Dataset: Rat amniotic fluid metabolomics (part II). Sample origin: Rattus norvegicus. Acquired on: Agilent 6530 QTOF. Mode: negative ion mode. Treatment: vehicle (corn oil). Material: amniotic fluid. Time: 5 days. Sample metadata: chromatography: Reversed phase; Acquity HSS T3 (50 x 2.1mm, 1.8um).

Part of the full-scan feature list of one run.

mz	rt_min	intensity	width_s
938.536	24.39	3.1e3	5
849.615	24.39	2.5e3	5
860.523	24.39	2.1e3	5
876.575	24.39	1.2e3	6
344.094	24.39	1.0e3	18
928.511	24.39	9.7e2	6
932.520	24.40	3.2e3	5
203.972	24.40	2.7e3	23
369.239	24.40	1.2e3	39
193.943	24.40	1.2e3	32
363.948	24.40	1.1e3	18
219.953	24.40	8.9e2	17
173.958	24.41	4.4e3	14
348.949	24.41	1.6e3	18
195.810	24.42	1.4e3	5
338.906	24.42	1.1e3	6
221.903	24.42	9.3e2	12
177.846	24.42	8.9e2	4
197.808	24.43	1.8e3	30
184.899	24.43	1.5e3	10
353.343	24.43	1.2e3	4
446.907	24.43	1.1e3	21
187.873	24.43	9.4e2	9
199.805	24.43	9.3e2	12
205.840	24.43	4.6e3	31
207.837	24.43	4.2e3	10
209.835	24.43	1.3e3	11
115.955	24.44	2.3e3	88
195.813	24.45	1.5e3	5
848.625	24.45	9.6e2	4
832.514	24.46	2.5e3	4
894.515	24.46	1.2e3	4
900.499	24.46	1.1e3	5
217.865	24.46	1.1e3	8
191.861	24.47	1.7e3	6
838.598	24.47	1.4e3	4
125.874	24.47	1.3e3	32
988.546	24.47	1.1e3	6
822.484	24.47	9.8e2	5
920.562	24.48	2.6e3	5
159.947	24.48	2.2e3	13
842.549	24.48	2.0e3	5
193.857	24.48	1.6e3	10
982.530	24.48	1.2e3	4
323.221	24.48	1.0e3	3
260.910	24.48	8.9e2	10
740.522	24.49	1.6e3	6
209.832	24.49	1.1e3	5
790.561	24.50	1.7e3	6
600.244	24.51	3.9e3	4
592.214	24.51	3.0e3	4
596.294	24.51	2.2e3	4
591.221	24.51	1.1e3	5
269.837	24.51	1.0e3	7
814.501	24.52	3.5e3	4
586.265	24.52	3.0e3	4
882.489	24.52	1.5e3	5
886.546	24.52	1.1e3	23
140.895	24.52	9.7e2	6
323.215	24.52	9.5e2	5
876.478	24.53	1.9e3	4
519.406	24.53	1.6e3	4
944.459	24.53	1.6e3	3
804.472	24.53	1.0e3	3
198.932	24.54	1.1e3	15
166.924	24.54	1.5e3	84
368.894	24.54	9.6e2	5
232.917	24.55	1.5e3	8
911.571	24.58	2.1e3	5
967.004	24.58	1.1e3	55
248.964	24.59	2.2e3	51
905.556	24.59	2.1e3	5
833.554	24.59	1.5e3	5
598.497	24.59	1.5e3	7
973.541	24.59	1.4e3	5
561.217	24.59	9.1e2	5
788.976	24.59	3.9e3	26
861.546	24.59	1.3e3	4
179.057	24.59	1.1e3	5
860.547	24.59	1.0e3	5
189.920	24.59	9.6e2	16
110.976	24.60	4.2e3	3
670.472	24.60	4.2e3	4
774.609	24.60	3.2e3	3
170.871	24.60	3.1e3	7
215.032	24.60	2.4e3	4
434.236	24.60	2.1e3	4
142.929	24.60	2.0e3	8
838.597	24.60	1.6e3	2
606.201	24.60	1.5e3	5
169.869	24.60	1.5e3	4
145.031	24.60	1.4e3	7
562.296	24.60	1.3e3	3
512.282	24.60	1.3e3	3
484.277	24.60	1.2e3	3
483.277	24.60	1.2e3	2
762.567	24.60	1.1e3	6
901.551	24.60	1.1e3	6
167.837	24.60	9.6e2	5
529.279	24.60	9.6e2	3
848.622	24.60	9.0e2	2
542.239	24.61	3.5e3	6
560.216	24.61	2.5e3	7
172.869	24.61	2.5e3	66
520.243	24.61	2.3e3	4
293.179	24.61	2.1e3	39
500.296	24.61	2.1e3	3
791.511	24.61	1.7e3	4
885.549	24.61	1.6e3	20
489.216	24.61	1.4e3	6
126.883	24.61	1.4e3	5
169.834	24.61	1.4e3	6
393.171	24.61	1.3e3	4
920.461	24.61	1.3e3	2
818.552	24.61	1.2e3	5
410.236	24.61	1.1e3	5
502.272	24.61	1.1e3	3
213.915	24.61	1.1e3	5
180.899	24.61	1.1e3	8
858.502	24.61	1.1e3	5
171.869	24.61	9.1e2	6
102.937	24.62	4.6e3	20
211.918	24.62	2.7e3	9
378.919	24.62	1.8e3	31
810.567	24.62	1.6e3	4
198.930	24.62	1.1e3	8
221.944	24.62	1.1e3	5
137.897	24.62	1.0e3	6
518.300	24.62	1.0e3	3
550.186	24.63	4.2e3	6
155.866	24.64	1.4e3	13
698.911	24.64	1.3e3	27
620.223	24.64	1.1e3	4
840.540	24.65	1.8e3	4
902.487	24.65	9.0e2	5
851.628	24.66	2.4e3	5
908.517	24.67	4.6e3	5
976.506	24.67	3.7e3	5
914.535	24.68	3.7e3	6
982.523	24.68	1.6e3	5
837.548	24.68	1.5e3	4
838.527	24.68	1.3e3	4
159.977	24.68	1.1e3	3
698.514	24.68	1.1e3	6
864.510	24.68	1.1e3	6
586.495	24.69	1.3e3	5
327.185	24.69	1.2e3	11
898.498	24.69	1.2e3	6
966.485	24.69	1.2e3	6
381.259	24.69	1.0e3	6
85.947	24.69	9.9e2	13
193.856	24.71	1.3e3	4
175.958	24.72	1.0e3	8
199.804	24.73	9.2e2	21
946.480	24.74	1.0e3	5
162.933	24.74	9.2e2	6
836.569	24.74	1.3e3	3
174.869	24.74	1.1e3	4
150.929	24.74	1.0e3	6
134.887	24.75	4.0e3	4
816.521	24.75	2.6e3	4
393.156	24.75	1.3e3	8
884.509	24.75	1.1e3	4
812.582	24.76	3.7e3	4
381.261	24.76	1.3e3	32
209.832	24.76	1.3e3	13
801.614	24.76	1.3e3	5
880.570	24.76	9.3e2	4
232.920	24.77	1.3e3	8
192.928	24.78	3.8e3	32
716.524	24.78	3.0e3	5
194.927	24.78	1.6e3	5
203.972	24.79	3.1e3	29
231.931	24.79	2.7e3	28
348.953	24.79	1.6e3	6
215.957	24.79	1.1e3	20
171.946	24.79	9.7e2	13
784.511	24.79	9.1e2	5
456.217	24.80	1.7e3	10
429.190	24.80	1.2e3	9
891.522	24.80	1.0e3	7
269.248	24.80	9.0e2	32
862.538	24.81	3.4e3	6
159.948	24.81	2.7e3	19
766.541	24.81	1.3e3	5
540.312	24.81	1.2e3	4
788.581	24.81	9.1e2	9
890.522	24.82	2.0e3	6
992.495	24.82	1.3e3	7
724.528	24.82	9.9e2	8
940.551	24.83	4.3e3	6
256.236	24.83	2.1e3	34
930.525	24.83	1.6e3	6
159.978	24.83	1.4e3	7
924.510	24.83	1.3e3	7
209.921	24.83	1.2e3	28
126.882	24.83	9.0e2	10
227.201	24.84	2.8e3	32
148.932	24.84	2.0e3	22
348.949	24.84	1.6e3	17
